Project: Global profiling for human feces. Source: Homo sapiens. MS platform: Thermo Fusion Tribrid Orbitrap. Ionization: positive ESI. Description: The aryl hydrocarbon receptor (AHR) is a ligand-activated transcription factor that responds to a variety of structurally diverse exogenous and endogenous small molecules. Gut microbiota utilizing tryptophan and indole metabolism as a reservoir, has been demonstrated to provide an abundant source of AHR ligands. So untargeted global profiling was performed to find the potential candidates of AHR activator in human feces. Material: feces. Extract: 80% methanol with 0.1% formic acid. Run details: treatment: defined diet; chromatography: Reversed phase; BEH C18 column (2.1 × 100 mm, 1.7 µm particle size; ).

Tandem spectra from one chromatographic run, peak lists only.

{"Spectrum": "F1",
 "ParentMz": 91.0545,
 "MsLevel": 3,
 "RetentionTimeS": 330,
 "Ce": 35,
 "mz": [65.039,91.054],
 "rel_int": [0.511,1.000]}

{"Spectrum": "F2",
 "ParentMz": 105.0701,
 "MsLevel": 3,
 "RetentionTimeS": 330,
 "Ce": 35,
 "mz": [56.778,77.039,79.055,82.748,95.048,103.055,105.070],
 "rel_int": [0.261,0.878,0.658,0.309,0.322,0.623,1.000]}

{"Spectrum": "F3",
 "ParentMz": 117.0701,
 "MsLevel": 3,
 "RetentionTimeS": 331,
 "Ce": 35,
 "mz": [79.002,89.212,91.055,99.552,109.498,115.055,117.071],
 "rel_int": [0.355,0.365,0.543,0.371,0.426,0.820,1.000]}

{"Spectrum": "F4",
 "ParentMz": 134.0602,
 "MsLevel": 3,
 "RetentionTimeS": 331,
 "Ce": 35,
 "mz": [77.038,79.055,104.050,105.034,106.065,107.049,116.049,134.060],
 "rel_int": [0.026,0.210,0.031,0.224,0.584,0.026,0.116,1.000]}

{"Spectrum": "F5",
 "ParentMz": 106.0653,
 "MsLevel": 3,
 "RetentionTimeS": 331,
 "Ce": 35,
 "mz": [51.023,77.039,79.054,95.049,106.065],
 "rel_int": [0.087,1.000,0.562,0.278,0.947]}

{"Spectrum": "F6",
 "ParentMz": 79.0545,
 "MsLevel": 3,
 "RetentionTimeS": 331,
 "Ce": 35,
 "mz": [51.023,53.039,77.039,79.054],
 "rel_int": [0.231,0.040,1.000,0.409]}

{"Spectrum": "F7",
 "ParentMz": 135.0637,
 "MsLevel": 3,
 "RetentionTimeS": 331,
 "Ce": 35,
 "mz": [79.055,80.058,106.038,106.066,107.069,117.053,135.064],
 "rel_int": [0.075,0.137,0.163,0.061,0.442,0.129,1.000]}

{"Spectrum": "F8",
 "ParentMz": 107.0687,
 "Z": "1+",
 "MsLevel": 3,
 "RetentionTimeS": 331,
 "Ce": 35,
 "mz": [53.322,59.372,77.039,78.042,79.055,80.058,91.055,96.053,107.069],
 "rel_int": [0.043,0.041,0.117,0.477,0.210,0.438,0.128,0.129,1.000]}

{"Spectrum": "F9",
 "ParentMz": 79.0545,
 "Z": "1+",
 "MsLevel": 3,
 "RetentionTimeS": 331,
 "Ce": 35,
 "mz": [51.023,52.026,52.031,53.039,67.815,68.069,77.039,79.055],
 "rel_int": [0.489,0.444,0.062,0.074,0.064,0.079,1.000,0.327]}

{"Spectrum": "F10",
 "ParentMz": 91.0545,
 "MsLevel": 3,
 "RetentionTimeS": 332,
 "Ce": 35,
 "mz": [65.039,70.172,91.055],
 "rel_int": [0.587,0.088,1.000]}

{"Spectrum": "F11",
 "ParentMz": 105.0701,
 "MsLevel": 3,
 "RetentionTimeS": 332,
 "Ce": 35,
 "mz": [60.099,76.997,77.039,79.055,92.998,95.012,95.049,103.055,105.070],
 "rel_int": [0.175,0.158,0.974,0.629,0.160,0.182,0.368,0.386,1.000]}

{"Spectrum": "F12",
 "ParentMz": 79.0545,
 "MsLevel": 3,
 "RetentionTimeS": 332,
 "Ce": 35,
 "mz": [57.938,65.039,77.039,79.055],
 "rel_int": [0.178,0.184,1.000,0.250]}

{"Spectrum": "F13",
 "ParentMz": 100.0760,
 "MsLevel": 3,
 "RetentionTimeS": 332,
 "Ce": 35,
 "mz": [53.533,54.569,56.050,60.867,72.081,78.654,100.076],
 "rel_int": [0.082,0.087,0.500,0.083,0.088,0.088,1.000]}

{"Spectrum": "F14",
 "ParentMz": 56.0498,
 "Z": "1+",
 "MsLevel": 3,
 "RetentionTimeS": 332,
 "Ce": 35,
 "mz": [52.270,53.860,54.225,56.050],
 "rel_int": [0.304,0.309,0.290,1.000]}

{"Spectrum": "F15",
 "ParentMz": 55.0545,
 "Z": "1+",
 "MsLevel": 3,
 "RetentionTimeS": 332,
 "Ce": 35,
 "mz": [50.400],
 "rel_int": [1.000]}

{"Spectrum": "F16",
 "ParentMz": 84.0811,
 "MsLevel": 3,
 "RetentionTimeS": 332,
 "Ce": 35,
 "mz": [55.055,56.050,82.065,84.081],
 "rel_int": [0.064,0.407,0.112,1.000]}

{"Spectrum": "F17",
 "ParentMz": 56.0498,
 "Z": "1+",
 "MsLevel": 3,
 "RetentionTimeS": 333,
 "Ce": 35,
 "mz": [50.280,51.334,52.656,52.913,53.870,54.338],
 "rel_int": [0.963,0.925,1.000,0.887,0.826,0.973]}

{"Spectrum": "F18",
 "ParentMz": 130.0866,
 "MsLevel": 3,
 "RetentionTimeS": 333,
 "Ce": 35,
 "mz": [53.070,57.728,76.672,84.081,93.448,100.424,113.867],
 "rel_int": [0.656,0.663,0.646,1.000,0.756,0.729,0.722]}

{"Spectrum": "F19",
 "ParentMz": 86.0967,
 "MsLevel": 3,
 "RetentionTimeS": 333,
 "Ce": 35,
 "mz": [53.458,53.464,59.551,62.031,63.355,64.278,67.276,68.432,72.052,77.192,79.447,81.434,82.217,83.218,83.385],
 "rel_int": [0.780,0.997,0.792,0.797,0.906,0.949,0.804,0.919,0.917,0.855,1.000,0.878,0.919,0.983,0.779]}

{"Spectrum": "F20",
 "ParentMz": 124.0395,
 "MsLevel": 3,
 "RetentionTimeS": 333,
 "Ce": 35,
 "mz": [73.221,78.034,80.050,96.045,120.817,124.040],
 "rel_int": [0.066,0.286,0.508,0.115,0.061,1.000]}

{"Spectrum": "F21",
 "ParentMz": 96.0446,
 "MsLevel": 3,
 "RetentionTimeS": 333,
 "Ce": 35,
 "mz": [55.057,68.050,78.034,93.057,96.045],
 "rel_int": [0.042,0.117,0.152,0.041,1.000]}

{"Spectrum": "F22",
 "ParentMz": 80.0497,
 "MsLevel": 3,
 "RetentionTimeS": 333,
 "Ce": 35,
 "mz": [53.039,53.578,80.050],
 "rel_int": [0.184,0.024,1.000]}

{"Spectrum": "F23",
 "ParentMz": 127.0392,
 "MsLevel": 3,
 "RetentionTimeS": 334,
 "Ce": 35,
 "mz": [53.039,64.516,75.254,95.257,109.028,127.039],
 "rel_int": [0.091,0.036,0.034,0.041,0.089,1.000]}

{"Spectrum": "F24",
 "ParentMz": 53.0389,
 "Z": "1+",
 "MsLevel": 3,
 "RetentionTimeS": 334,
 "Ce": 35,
 "mz": [51.023,53.039],
 "rel_int": [1.000,0.501]}

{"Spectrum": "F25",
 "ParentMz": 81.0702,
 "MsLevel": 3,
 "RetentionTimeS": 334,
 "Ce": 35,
 "mz": [52.686,53.039,74.621,75.891,79.055,81.070],
 "rel_int": [0.374,0.977,0.412,0.398,1.000,0.729]}

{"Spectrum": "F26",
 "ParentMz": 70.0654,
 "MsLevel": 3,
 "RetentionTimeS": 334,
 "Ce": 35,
 "mz": [53.164,54.913,57.438,59.314,63.179,70.065],
 "rel_int": [0.054,0.055,0.049,0.050,0.044,1.000]}

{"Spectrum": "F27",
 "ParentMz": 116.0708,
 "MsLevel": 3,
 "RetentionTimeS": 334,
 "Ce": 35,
 "mz": [57.817,59.002,83.908],
 "rel_int": [0.848,1.000,0.957]}

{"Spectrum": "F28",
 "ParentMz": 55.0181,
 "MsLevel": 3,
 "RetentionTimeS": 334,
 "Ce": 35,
 "mz": [50.872,53.004],
 "rel_int": [0.987,1.000]}

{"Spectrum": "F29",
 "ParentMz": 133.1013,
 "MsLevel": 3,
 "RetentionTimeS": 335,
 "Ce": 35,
 "mz": [55.054,79.055,91.054,103.053,105.070,133.101],
 "rel_int": [0.095,0.072,0.484,0.042,1.000,0.226]}

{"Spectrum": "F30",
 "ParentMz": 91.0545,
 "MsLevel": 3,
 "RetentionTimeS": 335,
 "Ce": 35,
 "mz": [62.884,65.039,77.832,91.054],
 "rel_int": [0.033,0.620,0.036,1.000]}

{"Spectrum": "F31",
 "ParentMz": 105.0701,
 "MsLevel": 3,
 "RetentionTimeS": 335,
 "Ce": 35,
 "mz": [77.039,79.055,93.732,95.049,103.054,105.070],
 "rel_int": [0.742,0.956,0.076,0.611,0.611,1.000]}

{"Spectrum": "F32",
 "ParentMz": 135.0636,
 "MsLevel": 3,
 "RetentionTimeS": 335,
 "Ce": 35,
 "mz": [79.054,80.058,106.037,107.068,117.053,135.063],
 "rel_int": [0.151,0.148,0.169,0.449,0.096,1.000]}

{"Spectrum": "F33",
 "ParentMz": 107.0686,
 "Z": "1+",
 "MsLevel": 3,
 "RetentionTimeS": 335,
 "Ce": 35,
 "mz": [78.042,79.055,80.058,96.053,107.069],
 "rel_int": [0.298,0.208,0.532,0.118,1.000]}

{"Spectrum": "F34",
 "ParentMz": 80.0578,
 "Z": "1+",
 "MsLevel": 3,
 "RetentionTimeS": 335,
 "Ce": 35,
 "mz": [51.023,52.026,77.039,78.042,80.058],
 "rel_int": [0.188,0.092,0.177,1.000,0.294]}

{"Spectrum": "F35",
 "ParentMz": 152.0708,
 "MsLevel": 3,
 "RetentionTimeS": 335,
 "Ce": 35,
 "mz": [66.246,70.778,79.054,81.058,96.081,106.066,134.061,148.180],
 "rel_int": [0.186,0.243,0.468,0.601,1.000,0.316,0.491,0.215]}

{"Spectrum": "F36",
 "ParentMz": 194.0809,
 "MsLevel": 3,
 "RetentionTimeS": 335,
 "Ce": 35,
 "mz": [56.755,60.800,75.374,96.081,98.514,109.085,116.468,134.060,148.185,152.072,178.294],
 "rel_int": [0.300,0.230,0.275,0.716,0.250,0.227,0.238,0.532,0.373,0.782,1.000]}

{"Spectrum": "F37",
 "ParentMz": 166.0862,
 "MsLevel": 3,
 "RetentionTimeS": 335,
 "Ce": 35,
 "mz": [56.654,89.431,105.757,148.182],
 "rel_int": [0.975,0.906,0.921,1.000]}

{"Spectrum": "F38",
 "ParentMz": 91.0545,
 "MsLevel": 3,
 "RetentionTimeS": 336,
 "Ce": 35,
 "mz": [50.892,65.039,91.054],
 "rel_int": [0.039,0.589,1.000]}

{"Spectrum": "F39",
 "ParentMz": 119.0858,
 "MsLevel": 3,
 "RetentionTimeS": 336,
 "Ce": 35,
 "mz": [88.623,91.054,95.888,119.086],
 "rel_int": [0.055,1.000,0.067,0.123]}

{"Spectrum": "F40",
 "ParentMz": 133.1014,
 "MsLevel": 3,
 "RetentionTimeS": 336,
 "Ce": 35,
 "mz": [53.408,53.856,54.323,73.322,78.372,91.055],
 "rel_int": [0.771,0.750,0.815,0.842,0.947,1.000]}

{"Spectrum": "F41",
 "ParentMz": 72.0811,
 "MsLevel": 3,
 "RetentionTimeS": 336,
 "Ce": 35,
 "mz": [55.054,56.050,57.058,70.065,72.081],
 "rel_int": [0.166,0.161,0.317,0.249,1.000]}

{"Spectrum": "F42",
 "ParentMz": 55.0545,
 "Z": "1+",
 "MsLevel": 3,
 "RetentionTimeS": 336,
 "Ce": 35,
 "mz": [50.231,53.204],
 "rel_int": [0.861,1.000]}

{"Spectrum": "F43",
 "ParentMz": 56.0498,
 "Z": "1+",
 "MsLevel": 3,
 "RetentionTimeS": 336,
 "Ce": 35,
 "mz": [53.634,54.311],
 "rel_int": [1.000,0.856]}

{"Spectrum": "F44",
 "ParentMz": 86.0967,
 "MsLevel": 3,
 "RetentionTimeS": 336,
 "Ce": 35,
 "mz": [74.676,86.096],
 "rel_int": [0.162,1.000]}

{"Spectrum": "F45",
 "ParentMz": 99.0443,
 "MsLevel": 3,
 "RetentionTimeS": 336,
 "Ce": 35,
 "mz": [51.848,55.211,56.089,57.868,62.669,63.892,64.128,70.455,71.335,74.197,79.887,82.522,83.502,83.598,84.233,90.953,92.196,96.463,97.438],
 "rel_int": [0.804,0.830,0.857,0.784,0.730,0.702,0.800,0.744,0.701,0.798,1.000,0.725,0.758,0.818,0.900,0.787,0.707,0.736,0.748]}

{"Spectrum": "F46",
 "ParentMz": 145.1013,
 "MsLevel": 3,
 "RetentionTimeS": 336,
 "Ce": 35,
 "mz": [91.186,99.290],
 "rel_int": [1.000,0.994]}

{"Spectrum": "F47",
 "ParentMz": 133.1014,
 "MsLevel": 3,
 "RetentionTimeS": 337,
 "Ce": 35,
 "mz": [55.055,79.054,91.055,105.070,133.102],
 "rel_int": [0.110,0.107,0.524,1.000,0.237]}

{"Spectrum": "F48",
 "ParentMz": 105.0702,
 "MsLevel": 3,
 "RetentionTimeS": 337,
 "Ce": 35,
 "mz": [51.024,69.260,77.039,79.055,95.049,103.054,105.070],
 "rel_int": [0.161,0.124,0.599,0.845,0.497,0.430,1.000]}

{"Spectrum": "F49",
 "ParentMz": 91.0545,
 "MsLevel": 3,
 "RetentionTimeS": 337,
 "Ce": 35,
 "mz": [54.501,56.083,65.039,72.703,91.054],
 "rel_int": [0.091,0.100,0.790,0.100,1.000]}

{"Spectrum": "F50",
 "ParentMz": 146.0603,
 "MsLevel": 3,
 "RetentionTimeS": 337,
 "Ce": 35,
 "mz": [75.082,128.050,146.060],
 "rel_int": [0.023,0.575,1.000]}

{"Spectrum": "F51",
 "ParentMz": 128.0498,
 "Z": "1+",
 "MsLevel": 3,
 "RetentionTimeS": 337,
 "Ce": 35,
 "mz": [51.023,75.023,77.039,91.055,95.049,101.039,102.033,105.045,119.049,120.045,128.050],
 "rel_int": [0.036,0.132,0.701,0.270,0.204,0.403,0.032,0.039,0.275,0.032,1.000]}

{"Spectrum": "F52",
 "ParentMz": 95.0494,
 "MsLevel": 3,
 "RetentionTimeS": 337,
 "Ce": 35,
 "mz": [50.248,54.892,56.450,57.522,64.958,65.352,68.712,68.945,69.914,73.626,73.915,74.291,75.609,77.039,77.688,86.765],
 "rel_int": [0.743,0.777,0.679,0.693,0.623,0.686,0.761,0.732,0.700,0.763,0.851,0.697,0.687,0.815,0.826,1.000]}

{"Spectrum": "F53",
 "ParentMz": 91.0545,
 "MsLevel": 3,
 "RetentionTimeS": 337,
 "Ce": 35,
 "mz": [51.019,54.431,57.587,58.578,61.917,61.924,69.346,70.676,78.699,82.675,84.720,88.707],
 "rel_int": [0.906,0.686,0.740,0.687,0.644,1.000,0.941,0.776,0.769,0.838,0.776,0.947]}

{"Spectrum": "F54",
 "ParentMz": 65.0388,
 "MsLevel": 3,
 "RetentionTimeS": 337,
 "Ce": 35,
 "mz": [50.571,52.546,53.151,54.534,56.463,57.056,59.336,59.454,59.750,61.504,62.110,63.151],
 "rel_int": [0.810,0.870,0.901,0.848,0.799,0.812,0.839,0.859,1.000,0.833,0.755,0.845]}

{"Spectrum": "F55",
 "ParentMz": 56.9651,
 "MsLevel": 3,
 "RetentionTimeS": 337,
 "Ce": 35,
 "mz": [53.207,53.319],
 "rel_int": [1.000,0.966]}

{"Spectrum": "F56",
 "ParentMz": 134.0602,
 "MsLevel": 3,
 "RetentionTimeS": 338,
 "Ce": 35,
 "mz": [79.054,104.050,105.034,106.065,116.049,134.060],
 "rel_int": [0.219,0.027,0.221,0.527,0.127,1.000]}

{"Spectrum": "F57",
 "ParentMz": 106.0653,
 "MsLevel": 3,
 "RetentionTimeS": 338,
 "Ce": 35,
 "mz": [51.023,77.039,79.054,95.049,106.065],
 "rel_int": [0.081,1.000,0.551,0.268,0.909]}

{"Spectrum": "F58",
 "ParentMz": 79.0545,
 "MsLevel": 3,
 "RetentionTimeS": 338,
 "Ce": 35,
 "mz": [51.023,53.039,77.039,79.054],
 "rel_int": [0.227,0.048,1.000,0.373]}

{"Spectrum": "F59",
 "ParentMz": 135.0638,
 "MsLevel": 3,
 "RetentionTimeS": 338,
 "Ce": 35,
 "mz": [80.962,106.037,107.069,135.063],
 "rel_int": [0.125,0.252,0.492,1.000]}

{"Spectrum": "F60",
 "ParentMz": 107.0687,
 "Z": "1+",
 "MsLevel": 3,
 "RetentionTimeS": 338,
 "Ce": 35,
 "mz": [50.213,55.707,78.043,79.054,80.058,91.055,105.065,107.069],
 "rel_int": [0.106,0.120,0.263,0.127,0.590,0.145,0.116,1.000]}

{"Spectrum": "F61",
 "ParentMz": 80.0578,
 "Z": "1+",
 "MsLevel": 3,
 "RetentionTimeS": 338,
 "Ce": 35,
 "mz": [52.027,57.281,77.039,78.042,80.058],
 "rel_int": [0.175,0.113,0.152,1.000,0.337]}

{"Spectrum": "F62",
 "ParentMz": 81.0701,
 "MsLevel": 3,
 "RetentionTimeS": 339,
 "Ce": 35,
 "mz": [53.431,67.790,79.054],
 "rel_int": [0.681,0.733,1.000]}

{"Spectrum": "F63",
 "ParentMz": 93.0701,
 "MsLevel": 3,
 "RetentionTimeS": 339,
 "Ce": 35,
 "mz": [53.174,77.039,91.054],
 "rel_int": [0.568,1.000,0.787]}
